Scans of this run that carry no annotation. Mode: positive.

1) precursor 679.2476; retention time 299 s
strong (>30%): 365.134 337.104
medium (5-30%): 366.136 338.109 335.216
weak (<5%): 367.145 367.214 339.104 365.243 366.203

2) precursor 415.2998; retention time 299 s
strong (>30%): 415.305
medium (5-30%): 293.216 184.168 413.272 240.231 96.080 168.059 157.100 206.117 226.123

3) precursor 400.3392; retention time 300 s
strong (>30%): 244.188 400.339
medium (5-30%): 382.328 245.194 383.343 398.221 228.233 359.306 371.209 381.212

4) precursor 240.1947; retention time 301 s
strong (>30%): 240.191 163.075 164.087 223.155 110.102
medium (5-30%): 163.041 131.081 222.151 135.042 223.078

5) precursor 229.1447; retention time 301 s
strong (>30%): 155.109 211.093 211.166 212.207 210.193 105.057 149.067 159.107 130.124 166.061

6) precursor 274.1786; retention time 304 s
strong (>30%): 274.177 122.096 105.055
medium (5-30%): 105.075 117.072 261.054 155.036 97.103 100.047 153.067

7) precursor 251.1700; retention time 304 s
strong (>30%): 233.159 217.188 136.119 171.086 169.092 123.120 141.075 205.187 245.070 203.061

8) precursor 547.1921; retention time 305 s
strong (>30%): 337.104
medium (5-30%): 335.217 338.107 233.062 233.079 545.353 336.216
weak (<5%): 349.154 545.273 223.125

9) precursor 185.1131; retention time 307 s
strong (>30%): 185.113
medium (5-30%): 151.089 138.016 159.057 148.117 105.067 149.118 121.099 139.111
weak (<5%): 173.121

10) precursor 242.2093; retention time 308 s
strong (>30%): 242.212 200.197
medium (5-30%): 224.175 224.196 201.202 88.114 187.155 129.063 159.119 201.182

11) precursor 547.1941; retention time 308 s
strong (>30%): 337.103
medium (5-30%): 335.215 233.075 338.113 545.350 335.177 337.245 339.096 293.173 337.220

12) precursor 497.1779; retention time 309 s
strong (>30%): 497.185 233.085 261.103
medium (5-30%): 279.146 337.054 159.075 337.228 278.079 459.257 443.197

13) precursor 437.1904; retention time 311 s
strong (>30%): 437.193
medium (5-30%): 435.269 121.042 417.274 435.205
weak (<5%): 418.270 420.335 239.149 232.125 325.197

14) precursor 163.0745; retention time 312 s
strong (>30%): 105.033 105.013 107.063
medium (5-30%): 121.114

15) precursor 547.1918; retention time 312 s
strong (>30%): 337.105
medium (5-30%): 338.117 233.078 335.219 545.312 545.371 337.231 234.088 336.220 222.148

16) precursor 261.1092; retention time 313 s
strong (>30%): 261.109
weak (<5%): 259.097 146.065 247.103 167.142 120.056 162.069 212.190 216.169 227.135

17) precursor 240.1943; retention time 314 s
strong (>30%): 240.195 163.075
medium (5-30%): 221.201 142.125 151.120 99.037 127.074 183.170 95.044 203.154

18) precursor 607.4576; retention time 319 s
strong (>30%): 295.231 277.218 335.221 195.137
medium (5-30%): 279.235 337.109 213.148 179.144 365.139 335.189

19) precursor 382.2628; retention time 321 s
strong (>30%): 192.141 380.320 364.242 281.083 344.232 245.132 367.254 175.113 179.075 289.197

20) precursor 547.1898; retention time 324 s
strong (>30%): 337.103
medium (5-30%): 338.109 233.077 545.344 213.112 234.070
weak (<5%): 545.310 221.102 240.129 361.264

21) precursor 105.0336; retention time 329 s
strong (>30%): 105.034
medium (5-30%): 103.065

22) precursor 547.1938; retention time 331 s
strong (>30%): 337.103
medium (5-30%): 338.109 233.078 545.335
weak (<5%): 545.379 183.069 545.277 201.115 277.178 544.364

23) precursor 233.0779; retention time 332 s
strong (>30%): 233.078
weak (<5%): 217.181 217.146 121.104 215.173 127.089 160.990 191.179 119.096 179.088

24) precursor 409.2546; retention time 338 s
strong (>30%): 321.165 409.255
medium (5-30%): 391.222 392.239 407.241 322.173 283.147 407.305 253.134 111.059

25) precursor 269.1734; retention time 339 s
strong (>30%): 251.197 269.172
medium (5-30%): 251.155 109.099 141.092 252.210 95.084 177.131 215.170 137.131

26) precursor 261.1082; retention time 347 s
strong (>30%): 261.106
weak (<5%): 175.147 243.201 144.112 140.103 165.079 179.166 224.210 121.104 247.191

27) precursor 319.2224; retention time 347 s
strong (>30%): 319.220
medium (5-30%): 317.215 222.185 301.210 241.198 91.060 161.085 113.969 311.210 110.040

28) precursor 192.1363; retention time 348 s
strong (>30%): 105.071 119.057 175.157 189.076 95.085

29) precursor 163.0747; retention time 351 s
strong (>30%): 163.074 105.036

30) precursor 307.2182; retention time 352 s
strong (>30%): 305.296 291.187 262.204 193.119 289.138 171.121 261.204 149.065 213.152 141.094

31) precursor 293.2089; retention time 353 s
strong (>30%): 293.205 291.193 275.202
medium (5-30%): 277.201 265.219 151.112 240.162 271.097 150.128 179.148

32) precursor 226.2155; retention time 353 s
strong (>30%): 226.213
medium (5-30%): 191.180 209.106 109.107 149.056 111.077 170.144 209.195
weak (<5%): 211.090 150.132

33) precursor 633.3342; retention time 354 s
strong (>30%): 337.103
medium (5-30%): 338.104 337.234 335.198 319.222 365.133 336.218 318.238 338.235
weak (<5%): 353.200

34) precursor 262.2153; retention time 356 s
strong (>30%): 262.213
medium (5-30%): 122.099 105.069
weak (<5%): 141.129 136.117 237.117 158.130 105.044 227.123 161.137

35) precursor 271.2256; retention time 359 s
strong (>30%): 271.223
medium (5-30%): 193.190 169.115 109.109 135.118 153.143 166.128 99.083 139.103 97.106

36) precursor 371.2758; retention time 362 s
strong (>30%): 353.269 371.273 354.267
medium (5-30%): 279.228 353.193 261.214 369.260 369.182 297.250 354.232

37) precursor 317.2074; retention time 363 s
strong (>30%): 317.207
medium (5-30%): 149.059
weak (<5%): 150.063 105.036 263.238 111.113 183.124 281.244 117.070 151.064

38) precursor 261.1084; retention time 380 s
strong (>30%): 261.107
medium (5-30%): 245.222 99.086 107.087
weak (<5%): 161.134 185.137 191.128 229.070 141.121 149.125

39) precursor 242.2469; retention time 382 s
strong (>30%): 242.243
medium (5-30%): 109.104 172.170 219.175 201.145 184.176 225.148 127.112
weak (<5%): 163.073 225.226

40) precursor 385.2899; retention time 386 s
strong (>30%): 385.287 148.059 130.052
medium (5-30%): 368.275 131.049
weak (<5%): 240.246 89.053 149.064 102.030 84.039

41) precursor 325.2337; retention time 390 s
strong (>30%): 325.230
medium (5-30%): 323.252 283.261 265.258 323.346
weak (<5%): 207.174 247.252 256.238 179.109 200.154

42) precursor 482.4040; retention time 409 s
strong (>30%): 465.380 482.399 283.177
medium (5-30%): 466.379 177.114 284.182 133.082 465.295 239.132 480.386

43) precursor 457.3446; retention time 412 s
strong (>30%): 457.349
medium (5-30%): 455.348 207.176
weak (<5%): 233.158 455.305 437.331 439.315 189.163 229.159 253.068

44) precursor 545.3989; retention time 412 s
strong (>30%): 545.400
medium (5-30%): 337.103 543.379
weak (<5%): 542.425 339.293 487.297 338.081 543.316 297.184 149.125

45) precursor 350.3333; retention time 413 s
strong (>30%): 350.337 333.300
medium (5-30%): 151.096 334.309
weak (<5%): 151.058 303.222 133.093 152.098 268.262 245.229

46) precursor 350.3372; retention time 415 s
strong (>30%): 350.339
medium (5-30%): 151.097 333.294 184.168
weak (<5%): 88.110 348.252 133.089 240.237 348.278 224.199

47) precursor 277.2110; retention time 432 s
strong (>30%): 277.209
medium (5-30%): 117.068 261.173 200.115 150.140 159.117 259.188 155.093 218.113 123.107

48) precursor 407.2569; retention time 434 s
strong (>30%): 407.259
medium (5-30%): 167.074 291.203 405.350 275.270 405.301 185.141 387.319 247.238 391.312

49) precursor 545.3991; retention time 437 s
strong (>30%): 545.401
medium (5-30%): 337.100
weak (<5%): 147.116 190.124 313.214 207.101 543.318 233.112 209.123 527.399

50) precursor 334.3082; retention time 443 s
strong (>30%): 334.312 149.062 123.120
medium (5-30%): 182.158 261.176 89.061 150.062 184.163 252.231 233.221

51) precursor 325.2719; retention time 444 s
strong (>30%): 325.270
medium (5-30%): 284.277 285.289 323.247
weak (<5%): 95.074 98.106 172.133 92.058 309.281 291.268

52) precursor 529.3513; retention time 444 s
strong (>30%): 397.268 527.356 398.271 219.088 455.311 119.080 327.184 217.105 509.408
medium (5-30%): 259.090

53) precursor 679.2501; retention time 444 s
strong (>30%): 365.136 337.101
medium (5-30%): 366.139 338.104 677.467
weak (<5%): 339.108 676.443 285.246 662.497 676.507

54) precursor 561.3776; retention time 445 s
strong (>30%): 561.372 249.145 207.138 335.220
medium (5-30%): 267.156 501.356 559.384 251.126 263.239 559.424

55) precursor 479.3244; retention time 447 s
strong (>30%): 207.101
medium (5-30%): 208.083 477.308 477.345 97.095 459.294 385.340 218.026 200.008 309.266

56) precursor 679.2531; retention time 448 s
strong (>30%): 365.136 337.104
medium (5-30%): 366.134 338.104 677.466
weak (<5%): 337.042 382.328 367.142 676.476 304.232

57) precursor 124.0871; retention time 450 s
strong (>30%): 124.086
medium (5-30%): 123.094 124.041

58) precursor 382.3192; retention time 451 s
strong (>30%): 118.084 382.324 100.077 100.066 363.310 291.271
medium (5-30%): 122.097 336.329 105.066 151.148

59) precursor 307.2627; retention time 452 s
strong (>30%): 109.092 179.173 290.171 225.171 123.012 137.116 111.110 195.090 95.063 222.221

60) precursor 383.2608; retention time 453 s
strong (>30%): 383.257
medium (5-30%): 365.305 105.065 100.075 336.319 381.309 146.118
weak (<5%): 122.086 95.088 367.325

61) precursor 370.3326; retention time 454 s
strong (>30%): 132.100 352.354
medium (5-30%): 353.372 243.207 79.894 95.052 324.305 105.075 286.239 308.227

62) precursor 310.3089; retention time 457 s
strong (>30%): 310.308
medium (5-30%): 293.223 308.276 123.104 111.079 142.108 140.104 156.140 171.134 95.084

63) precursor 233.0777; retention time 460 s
strong (>30%): 233.076
medium (5-30%): 215.170

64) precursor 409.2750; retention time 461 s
strong (>30%): 409.273
weak (<5%): 407.334 130.058 193.124 391.325 272.204 189.123 311.306 144.080 179.103

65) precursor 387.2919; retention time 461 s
strong (>30%): 123.046 105.038
medium (5-30%): 106.039 124.049 99.047 323.299 172.112 334.149 241.154 369.342

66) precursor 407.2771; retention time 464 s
strong (>30%): 407.278
medium (5-30%): 88.110 322.278 189.163 95.088 265.233 174.134 184.168 405.313 119.083

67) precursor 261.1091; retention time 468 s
strong (>30%): 261.108
medium (5-30%): 224.166 258.913 164.060

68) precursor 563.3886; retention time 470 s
strong (>30%): 207.135 283.262 265.253 561.468 561.402 251.123 267.154 298.147 409.259 207.102

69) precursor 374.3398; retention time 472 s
strong (>30%): 374.341
medium (5-30%): 156.139 147.117 245.235 88.109 270.236 177.165 189.164 287.209 203.177

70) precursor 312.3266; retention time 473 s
strong (>30%): 242.245
medium (5-30%): 310.300 127.154 253.260 271.269 239.247 108.091 149.064 229.193 111.119

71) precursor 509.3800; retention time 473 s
strong (>30%): 509.377
medium (5-30%): 507.365 507.327 506.362 381.258 189.110 311.208 337.243 125.095 111.119

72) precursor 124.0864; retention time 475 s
strong (>30%): 124.089
medium (5-30%): 84.053

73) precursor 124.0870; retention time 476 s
strong (>30%): 124.090 124.074

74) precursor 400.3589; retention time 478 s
strong (>30%): 341.310 185.138 91.050 107.085 265.256 322.301 383.347 365.301 198.196 211.147

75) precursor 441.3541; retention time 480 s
strong (>30%): 441.354
medium (5-30%): 439.313 425.348 235.206 278.276
weak (<5%): 253.192 175.088 339.261 179.178 196.165

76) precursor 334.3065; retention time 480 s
strong (>30%): 334.302
medium (5-30%): 109.087 332.276 275.090 149.062 307.265 265.184
weak (<5%): 266.231 177.149 319.293

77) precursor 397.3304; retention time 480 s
strong (>30%): 397.325
medium (5-30%): 341.290 157.107 171.111 198.186 147.118 392.978 165.129 395.348 255.202

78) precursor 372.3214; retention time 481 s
strong (>30%): 312.322 334.313 106.072 213.153 256.251 122.093 206.165 297.190 230.075 105.071

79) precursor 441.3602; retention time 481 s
strong (>30%): 441.359
medium (5-30%): 426.343 423.354 439.379 439.356 233.193 135.111 145.088 215.189 421.346

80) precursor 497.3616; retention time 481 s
strong (>30%): 497.365
medium (5-30%): 495.384 287.127 495.335 117.075 229.165 459.275 111.112 271.170 201.135

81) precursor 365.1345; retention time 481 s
strong (>30%): 365.134
medium (5-30%): 363.281
weak (<5%): 241.200 159.115 145.100 243.101 159.068 347.284 263.200 265.216

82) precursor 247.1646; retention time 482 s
strong (>30%): 124.083 247.162
medium (5-30%): 124.058

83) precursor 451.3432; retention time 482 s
strong (>30%): 201.167 391.330 449.318 191.173 151.137 435.369 215.179 280.220 370.278 449.289

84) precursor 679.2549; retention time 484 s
strong (>30%): 365.134 337.104
medium (5-30%): 366.137 338.104 339.348 677.453 338.330 677.415 367.137 339.112

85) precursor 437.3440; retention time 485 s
strong (>30%): 437.344
weak (<5%): 435.336 237.144 137.102 101.070 109.100 205.191 109.068 185.138 187.147

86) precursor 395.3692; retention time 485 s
strong (>30%): 395.369
medium (5-30%): 393.286 159.115 393.341 393.327 157.091 338.351 173.127 153.110 135.107

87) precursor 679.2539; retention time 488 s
strong (>30%): 365.138 337.104
medium (5-30%): 366.139 338.104 677.483 338.343 677.429 339.342 313.278
weak (<5%): 677.383

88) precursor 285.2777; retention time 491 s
strong (>30%): 265.259 114.097 81.072 283.262 266.246 103.074 157.125 131.110 89.059 184.114

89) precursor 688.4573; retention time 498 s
strong (>30%): 337.105
medium (5-30%): 338.106
weak (<5%): 352.352 686.475 686.414 685.469 349.200 338.324 571.330 337.327

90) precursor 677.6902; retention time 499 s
strong (>30%): 352.359 365.136 326.342
medium (5-30%): 327.345 353.360 337.092 366.140 256.261 325.188 338.104

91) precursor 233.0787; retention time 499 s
strong (>30%): 233.081
medium (5-30%): 93.030

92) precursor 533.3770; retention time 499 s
strong (>30%): 533.381
medium (5-30%): 531.381 187.093 167.111 530.372 357.291 245.200 196.074 99.075 242.288

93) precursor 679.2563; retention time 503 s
strong (>30%): 365.137 337.106
medium (5-30%): 366.133 338.108 676.508 326.339 170.119 677.502
weak (<5%): 352.345 240.197

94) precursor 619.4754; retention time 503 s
strong (>30%): 617.463 319.232
medium (5-30%): 335.218 617.361 280.191 233.081 413.268 616.459 225.179 362.183

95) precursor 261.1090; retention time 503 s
strong (>30%): 261.109
weak (<5%): 183.107

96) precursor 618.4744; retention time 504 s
strong (>30%): 335.217 615.443 319.219 616.478 616.421 353.317 335.169
medium (5-30%): 253.234 261.115 615.389

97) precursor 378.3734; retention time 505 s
strong (>30%): 378.375
medium (5-30%): 95.085 324.325 337.102 362.278 225.123 310.310 128.062 174.098 261.230

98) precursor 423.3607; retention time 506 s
strong (>30%): 423.356 421.357 327.270
medium (5-30%): 125.100 220.178 363.306 219.177 163.152 180.988 328.273

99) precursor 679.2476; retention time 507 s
strong (>30%): 365.133 337.104
medium (5-30%): 366.134 338.108 677.458 676.524 661.457 677.618
weak (<5%): 492.391 339.277

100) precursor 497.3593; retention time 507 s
strong (>30%): 495.414 297.260 495.386 261.207 477.361 495.254 216.195 242.162 348.288 345.227

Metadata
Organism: Homo sapiens
Mass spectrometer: maXis
Study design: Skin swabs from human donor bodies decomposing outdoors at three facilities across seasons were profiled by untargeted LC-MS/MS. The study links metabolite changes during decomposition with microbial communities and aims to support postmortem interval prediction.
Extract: 80% methanol
Material: skin swab
Clinical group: deceased
Method: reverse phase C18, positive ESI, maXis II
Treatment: decomposition of donor body outdoors
Title: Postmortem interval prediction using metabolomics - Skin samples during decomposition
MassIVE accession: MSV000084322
